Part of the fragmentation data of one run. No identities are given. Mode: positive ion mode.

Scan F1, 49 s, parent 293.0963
       MZ  I(rel) %
 111.0221        11
 112.9939         8
 120.0242         8
 129.0304        11
 132.0260         8
 132.1383        16
 143.0308        10
 147.0299        10
 148.0362        14
 150.0393         9
 156.0340        39
 164.0306        10
 165.0415         9
 171.0403        26
 184.0518         8
 193.0524        11
 202.0610       100
 221.0291        14

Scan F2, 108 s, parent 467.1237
       MZ  I(rel) %
 111.0422         9
 123.0446        10
 149.0238        18
 153.0186        74
 153.0476        15
 154.0184         7
 167.0336        11
 195.0309        40
 231.0691        13
 259.0630       100
 260.0645        24
 261.0605         7
 287.0540        48
 288.0650         6
 305.0687        93
 306.0605        13
 306.0949        11
 384.1427         6

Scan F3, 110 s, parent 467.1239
       MZ  I(rel) %
 123.0436        19
 149.0240        13
 153.0174        64
 167.0333         6
 179.0312         8
 195.0284        33
 231.0239         4
 231.0617        12
 241.0467         9
 258.0421         6
 259.0597       100
 260.0702        15
 273.0505         5
 287.0583        40
 288.0534        13
 305.0670        98
 306.0765        15
 307.0702         5

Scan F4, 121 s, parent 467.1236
       MZ  I(rel) %
  85.0271         5
 123.0435         9
 149.0241        11
 151.0423         6
 153.0182        69
 154.0209         7
 167.0314         5
 179.0388         7
 195.0282        32
 196.0336         3
 231.0652        16
 241.0636         4
 259.0610        80
 260.0656        11
 287.0548        41
 288.0548         7
 305.0674       100
 306.0680        16

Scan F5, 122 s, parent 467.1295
       MZ  I(rel) %
  85.0293         4
 123.0440        14
 149.0216        14
 149.0467         5
 153.0200        66
 154.0203         7
 161.0213         4
 167.0373         8
 179.0307         4
 195.0291        36
 231.0717        10
 259.0612        99
 260.0629        14
 287.0570        52
 288.0568         7
 305.0640       100
 306.0698        24
 307.0615         7

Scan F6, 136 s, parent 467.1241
       MZ  I(rel) %
  85.0263         3
 123.0437        13
 149.0264        10
 153.0179        71
 154.0229         5
 167.0301         5
 179.0331         6
 195.0305        30
 196.0326         3
 231.0660        14
 259.0592        89
 260.0616        18
 287.0554        40
 288.0583         8
 305.0666       100
 306.0687        18
 307.0731         3
 317.0640         3

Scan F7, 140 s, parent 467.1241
       MZ  I(rel) %
 123.0440        12
 127.0382         3
 149.0222        11
 153.0179        62
 154.0217         5
 155.0322         2
 167.0352         5
 179.0303         2
 195.0291        28
 196.0349         2
 231.0644        10
 259.0608        80
 260.0642        12
 261.0620         3
 287.0544        38
 288.0592         6
 305.0663       100
 306.0700        13

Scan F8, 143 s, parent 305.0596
       MZ  I(rel) %
 123.0438        83
 124.0461        11
 127.0404        12
 149.0236        58
 150.0299         6
 151.0377         9
 153.0191       100
 154.0237         8
 161.0249         6
 167.0327        14
 175.0472         5
 195.0224         6
 213.0580         5
 231.0691        52
 232.0680         9
 241.0538         7
 259.0603        16
 260.0590         7

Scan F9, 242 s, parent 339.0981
       MZ  I(rel) %
  73.0669         2
  85.0261         2
  91.0547         3
 119.0472        16
 147.0450       100
 148.0471        13
 149.0483         2
 173.9548         2

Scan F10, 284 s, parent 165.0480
       MZ  I(rel) %
  65.0374        13
  77.0409         6
  81.0769         4
  91.0543       100
  92.0618         7
 103.0489         7
 119.0490        60
 120.0519         7
 147.0450        27

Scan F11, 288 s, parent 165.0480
       MZ  I(rel) %
  65.0380         8
  65.0716         3
  77.0343         3
  91.0540       100
  92.0564         9
  95.0464         5
 103.0521         3
 107.0868         3
 119.0491        75
 120.0542         5
 147.0431        22
 148.0496         5

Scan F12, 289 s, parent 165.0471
       MZ  I(rel) %
  65.0399        12
  66.0500         4
  91.0550       100
  92.0606         5
  95.0467         3
 119.0492        74
 120.0525         4
 123.0452         4
 147.0446        13
 148.0512         4

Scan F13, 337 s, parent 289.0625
       MZ  I(rel) %
  89.0388         2
 111.0060         4
 117.0319         4
 123.0433         2
 135.0409         6
 137.0571         2
 139.0423         2
 145.0278        11
 146.0292         2
 153.0186       100
 154.0221        11
 155.0208         2
 159.0410         2
 163.0388        40
 163.1313         2
 164.0420         5
 179.0341         4
 187.0358         2

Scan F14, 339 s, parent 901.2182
       MZ  I(rel) %
 289.0710       100
 290.0752        16
 291.0749         2
 449.1137         4
 450.1306         1
 451.1237        62
 452.1257        16
 452.2390         1
 453.1265         3

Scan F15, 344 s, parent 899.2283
       MZ  I(rel) %
 287.0544         5
 288.9539         2
 289.0718       100
 290.0783        10
 449.1078        40
 450.1177        13
 450.7416         1
 451.1245        61
 451.2896         2
 452.1255        11

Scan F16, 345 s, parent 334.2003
       MZ  I(rel) %
  87.0438        12
  97.0760         5
 138.1242         7
 147.0787         7
 148.0775        11
 224.1690        30
 231.1414         6
 234.1103        25
 248.1608         6
 250.1400        11
 334.2001       100

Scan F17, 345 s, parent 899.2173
       MZ  I(rel) %
  94.0400         1
 287.0569         6
 288.0524         2
 289.0092         1
 289.0715       100
 290.0739         9
 449.1090        55
 449.3167         1
 450.1159        16
 451.1237        76
 452.1320         7
 740.3794         1

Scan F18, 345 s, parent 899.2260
       MZ  I(rel) %
 287.0559        11
 288.0583         3
 288.7298         1
 289.0721       100
 290.0769        10
 407.1662         2
 419.3263         2
 449.1086        95
 450.1155        29
 450.8979         2
 451.1245        68
 451.2793         2
 452.1286        11
 469.1364         2
 503.7028         2

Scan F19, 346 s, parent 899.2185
       MZ  I(rel) %
 287.0547        11
 288.0675         3
 289.0726        58
 290.0756         5
 449.1098       100
 449.9976         2
 450.1137        33
 451.1214        63
 452.1256         6
 453.1889         2
 664.3296         2

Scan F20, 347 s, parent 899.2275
       MZ  I(rel) %
 287.0549        10
 287.1190         2
 288.0616         2
 288.0998         2
 289.0719        28
 290.0726         3
 407.0435         1
 449.1059       100
 449.2994         3
 450.1108        26
 451.1211        18
 452.1246         4
 575.2068         2

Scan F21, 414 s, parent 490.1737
       MZ  I(rel) %
 104.0683         4
 139.0474         3
 145.0473         3
 209.0781         3
 243.0667         3
 271.0651         5
 299.0525        25
 299.1282         5
 300.0645         3
 317.0747        11
 331.0818       100
 387.1134         4

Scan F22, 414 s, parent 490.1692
       MZ  I(rel) %
 104.0687        13
 139.0414         6
 165.0171         5
 179.0323        10
 210.1216         4
 271.0576         5
 299.0563        21
 300.0569         4
 317.0691        18
 318.0847         5
 331.0827       100
 387.1075         7

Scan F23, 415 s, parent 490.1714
       MZ  I(rel) %
 104.0703         4
 139.0339         5
 179.0366         4
 209.0888         9
 271.0575         6
 299.0553        25
 300.0624         4
 301.0583         4
 317.0604        17
 323.1620         5
 331.0829       100
 387.1112         5
 391.2084         4

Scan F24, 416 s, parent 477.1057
       MZ  I(rel) %
 214.2042         2
 301.0716       100
 302.0763        21
 302.1664         2
 303.0846        10
 477.1012         4

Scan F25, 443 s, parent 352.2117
       MZ  I(rel) %
 138.1293         5
 139.1065         4
 139.1327         5
 140.1044         7
 224.1848         5
 234.1138         5
 242.1808        16
 244.2055         5
 266.1783         7
 334.2370         7
 352.2119       100

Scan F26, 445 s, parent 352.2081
       MZ  I(rel) %
  81.0767         5
 166.0827         6
 242.1742        28
 252.1276        11
 266.1756        10
 268.1502         6
 334.1961        11
 352.2118       100

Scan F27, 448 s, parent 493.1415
       MZ  I(rel) %
 127.0454         5
 289.0778        31
 316.0840         8
 331.0826       100
 332.0855        15
 333.0838         8

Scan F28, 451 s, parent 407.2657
       MZ  I(rel) %
  70.0677        11
  85.0653         7
 113.0753         6
 115.0380         6
 123.1197         5
 166.1197        15
 204.1420         7
 217.1712         5
 261.1523         6
 263.1755        22
 264.1655         8
 306.1758        15
 307.1938         7
 348.2164         8
 389.2513         9
 407.2673       100

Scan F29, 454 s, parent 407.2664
       MZ  I(rel) %
 113.0737         7
 114.0775         5
 166.1280        11
 220.1689         5
 261.1579         8
 262.1697         5
 263.1797        18
 264.1686        28
 265.1753         5
 288.1648         7
 290.1479         7
 306.1864        13
 329.2313         6
 347.2159         8
 348.2194         8
 363.3043         6
 389.2545         7
 407.2655       100

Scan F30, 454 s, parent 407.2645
       MZ  I(rel) %
  85.0642         9
 113.0686         8
 166.1266        14
 248.2046         4
 260.1818         5
 261.1646         4
 263.1815        17
 264.1636        17
 265.1580         4
 288.1801         4
 306.1794        15
 348.2199         6
 363.3214         4
 390.2408         5
 407.2645       100

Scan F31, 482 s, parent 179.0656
       MZ  I(rel) %
  77.0386        10
  79.0530        21
  90.0441        10
  92.0608         7
 103.0526        35
 105.0705         8
 109.0617         5
 118.0409        40
 133.0649       100
 134.0701        10
 161.0628        20
 162.0654         8

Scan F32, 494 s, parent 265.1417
       MZ  I(rel) %
  67.0546         3
  79.0604         3
  81.0270         3
  81.0719         3
  83.0490         4
  85.0616         4
  91.0555         3
  95.0503         2
  99.0475         3
 109.0691        23
 110.0654         6
 149.1036         3
 151.1113       100
 152.1155        12

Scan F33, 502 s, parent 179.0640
       MZ  I(rel) %
  77.0379         3
  79.0557        10
  89.0396         5
  90.0472        11
  94.0439         4
 103.0549        16
 104.0618         3
 105.0441         4
 105.0704        11
 106.0763         4
 118.0416        33
 119.0486         4
 128.0514         3
 132.0596         3
 133.0646       100
 134.0642         7
 161.0602        36
 162.0597         3

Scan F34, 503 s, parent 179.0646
       MZ  I(rel) %
  77.0391        11
  79.0540        21
  80.0594         2
  89.0380         7
  90.0467        16
  94.0423         3
  95.0495         3
 103.0544        26
 105.0433         3
 105.0695        11
 109.0658         5
 115.0531         4
 118.0403        42
 119.0481         3
 133.0655       100
 134.0666         8
 161.0613        26
 162.0688         3

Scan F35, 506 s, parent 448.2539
       MZ  I(rel) %
  85.0647        36
  86.0712         5
 167.1063        12
 193.0762         4
 251.1619        13
 285.0774       100
 285.1745         5
 286.0803        21
 289.0761         4

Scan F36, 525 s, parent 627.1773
       MZ  I(rel) %
  69.0401         6
 167.1020         6
 177.0557       100
 178.0585        17
 179.0802         5
 289.0716        19
 321.1012        10
 339.1086        18
 340.1423         5
 465.3304         6

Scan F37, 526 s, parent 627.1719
       MZ  I(rel) %
  97.0300         4
 145.0441         3
 177.0549       100
 178.0573        12
 289.0675        24
 290.0783         4
 313.1026         3
 321.0970         6
 331.0718         4
 339.1094        14
 340.1047         6

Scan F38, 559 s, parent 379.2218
       MZ  I(rel) %
  85.0661        28
 121.0984         7
 130.0520         5
 131.0827         6
 149.0971        28
 150.1050        10
 166.1225        86
 167.1231        13
 204.1395        42
 232.1366        15
 250.1434       100
 251.1477        14
 260.1268         8
 278.1390        32
 279.1443        11
 288.1969        13
 334.2126         6
 344.1858        10

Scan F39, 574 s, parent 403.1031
       MZ  I(rel) %
 149.0222        19
 149.8413         4
 151.1172         4
 153.0179        73
 154.0182        14
 167.0285         4
 195.0297         4
 231.0650        18
 232.0670         5
 241.0551         5
 259.0615       100
 259.1704         7
 260.0641        19
 287.0576        43
 288.0567         8
 288.1480         6
 305.0705        11
 392.9704         5

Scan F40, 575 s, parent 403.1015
       MZ  I(rel) %
  99.0419         6
 117.0525         4
 149.0228        28
 153.0184        90
 154.0245        10
 178.9972        10
 195.0282         4
 203.0347         5
 231.0647        30
 232.0680         7
 257.0338         4
 259.0620       100
 260.0608        18
 287.0553        65
 288.0613        12
 289.0687         4
 305.0613         8
 306.0614         5

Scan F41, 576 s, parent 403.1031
       MZ  I(rel) %
  99.0437        10
 127.0367         3
 149.0238        29
 150.0275         5
 153.0190        90
 154.0183         9
 195.0295         6
 203.0368         7
 231.0666        26
 232.0695         3
 232.0986         3
 259.0597       100
 260.0612        25
 261.0669         5
 287.0554        54
 287.1732         3
 288.0601         8
 305.0667         6

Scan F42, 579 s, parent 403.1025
       MZ  I(rel) %
  99.0488         6
 123.0431         5
 149.0214        18
 153.0180        77
 154.0189         9
 167.0350         2
 195.0261         7
 203.0355         6
 231.0646        22
 232.0691         3
 259.0603       100
 260.0638        19
 261.0678         4
 287.0547        46
 288.0568         5
 289.0665         4
 305.0642        10
 306.0685         3

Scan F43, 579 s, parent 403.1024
       MZ  I(rel) %
  99.0435         5
 123.0451         3
 149.0250        17
 153.0182        68
 154.0277         9
 179.0466         3
 179.0962         2
 195.0364         4
 203.0390         5
 225.0748         3
 231.0646        31
 232.0636         3
 259.0610       100
 260.0638        18
 260.1017         7
 287.0534        60
 288.0513         9
 305.0690         8

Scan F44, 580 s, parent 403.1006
       MZ  I(rel) %
  99.0444         8
 109.0959         4
 123.0490         3
 149.0291        19
 150.0226         7
 153.0186        87
 154.0190         9
 179.0057         5
 195.0344         5
 203.0344         5
 231.0638        41
 232.0705         5
 259.0628       100
 260.0638        21
 287.0541        69
 288.0597        21
 289.0547         4
 305.0618         7

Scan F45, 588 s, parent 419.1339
       MZ  I(rel) %
  69.0689        24
  73.0660         8
  97.0665        10
 123.0451        13
 149.0236        21
 153.0209        59
 154.0209         7
 167.0358        10
 195.0273        20
 203.0366         4
 231.0667        18
 259.0612       100
 260.0684        16
 261.0868         3
 287.0549        59
 288.0598        10
 305.0636        38
 306.0672        14

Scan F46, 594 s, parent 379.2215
       MZ  I(rel) %
  85.0645        23
  96.0440         8
 121.1002        14
 131.0880         5
 149.0974        36
 166.1236        60
 167.1308         7
 204.1412        22
 232.1348        18
 233.1415         4
 250.1452       100
 251.1476        11
 260.1194         9
 278.1425        30
 279.1392        11
 288.2023         9
 295.1633         5
 317.2085         5

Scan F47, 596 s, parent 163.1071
       MZ  I(rel) %
  77.0365         7
  79.0525        14
  91.0541         6
 107.0502       100
 108.0499        12
 108.0799         6
 119.0818         5

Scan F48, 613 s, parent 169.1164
       MZ  I(rel) %
  65.0416         3
  67.0544        16
  79.0546        15
  81.0698       100
  82.0713        10
  91.0526         4
  95.0462         5
  95.0847        12
 109.0984         7
 123.1189        30

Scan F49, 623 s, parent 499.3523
       MZ  I(rel) %
  85.0672         3
 166.0520         1
 166.1237       100
 167.1272        11
 167.1967         1
 250.1805        47
 251.1865         8
 252.1858         1
 286.0453         1

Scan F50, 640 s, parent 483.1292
       MZ  I(rel) %
 137.0602       100
 138.0648         3
 149.0213         5
 153.0184        18
 179.0693        49
 180.0770         6
 195.0273         3
 231.0688         3
 259.0582         8
 260.0880         4
 287.0573         9
 288.0477         3
 305.0663         7

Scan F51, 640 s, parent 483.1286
       MZ  I(rel) %
 123.0451         3
 137.0600       100
 138.0625        10
 149.0268         2
 153.0181        14
 179.0727        57
 180.0752         8
 250.1985         2
 259.0616        15
 287.0511        10
 288.0568         3
 305.0639        12
 313.2892         3

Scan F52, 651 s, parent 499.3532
       MZ  I(rel) %
  96.0423         5
 150.0920        98
 151.0918         7
 222.1860         5
 232.1655         6
 250.1815       100
 251.1779        16

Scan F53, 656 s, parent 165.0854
       MZ  I(rel) %
  65.0391         5
  67.0539        18
  77.0391        17
  79.0544        21
  81.0694        12
  91.0544       100
  92.0581         7
  93.0703        13
  95.0487        11
  95.0862        11
 103.0524        11
 104.0619        11
 105.0335         7
 105.0708        18
 117.0699        23
 118.0826         5
 119.0859        61
 147.0808        30

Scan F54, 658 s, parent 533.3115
       MZ  I(rel) %
  85.0643         8
 147.0807        28
 148.0831         3
 165.0916       100
 166.0951        11
 231.1369         3
 249.1487         9
 267.1607         4

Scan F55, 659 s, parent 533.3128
       MZ  I(rel) %
  85.0643         7
 119.0856         2
 137.1285         1
 147.0807        27
 148.0843         4
 165.0911       100
 166.0949        11
 231.1377         4
 249.1491         9
 250.1491         1
 267.1629         2

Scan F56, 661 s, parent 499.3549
       MZ  I(rel) %
  85.0634         6
 166.1229       100
 167.1249        13
 232.1644         2
 250.1793        64
 251.1824        10
 251.2198         5
 264.1664         1

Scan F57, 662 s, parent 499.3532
       MZ  I(rel) %
  85.0650         4
  96.0443         2
 153.0217         1
 166.0697         1
 166.1236       100
 167.1273        10
 250.1797        64
 250.2908         1
 251.1871         4
 252.1892         2

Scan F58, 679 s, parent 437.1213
       MZ  I(rel) %
 107.0492       100
 108.0641         8
 121.0750         6
 149.0243         6
 153.0160        25
 154.0247         7
 175.1758         5
 215.0629         7
 243.0657        36
 244.0760        10
 271.0624        15
 289.0687        13
 303.0385         5

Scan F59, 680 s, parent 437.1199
       MZ  I(rel) %
 107.0485       100
 108.0473         7
 149.0242         4
 153.0152        27
 195.0314         3
 215.0710         5
 243.0635        25
 259.0906         4
 271.0610        15
 272.0733         3
 289.0704        16
 289.2215         3
 289.2608         3
 291.1463         4

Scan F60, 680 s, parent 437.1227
       MZ  I(rel) %
 107.0499       100
 108.0512        13
 121.0716         3
 135.1104         4
 149.0216         5
 153.0209        32
 154.0208         4
 195.1796         3
 215.0656         7
 243.0666        25
 244.0705         8
 271.0585        23
 289.0698        13
 290.0697         3

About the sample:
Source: Myoporum bateae
MS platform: micrOTOF-Q II
This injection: phylogenetic clade: ag; material: leaf extract; setting: southeastern temperate
Study: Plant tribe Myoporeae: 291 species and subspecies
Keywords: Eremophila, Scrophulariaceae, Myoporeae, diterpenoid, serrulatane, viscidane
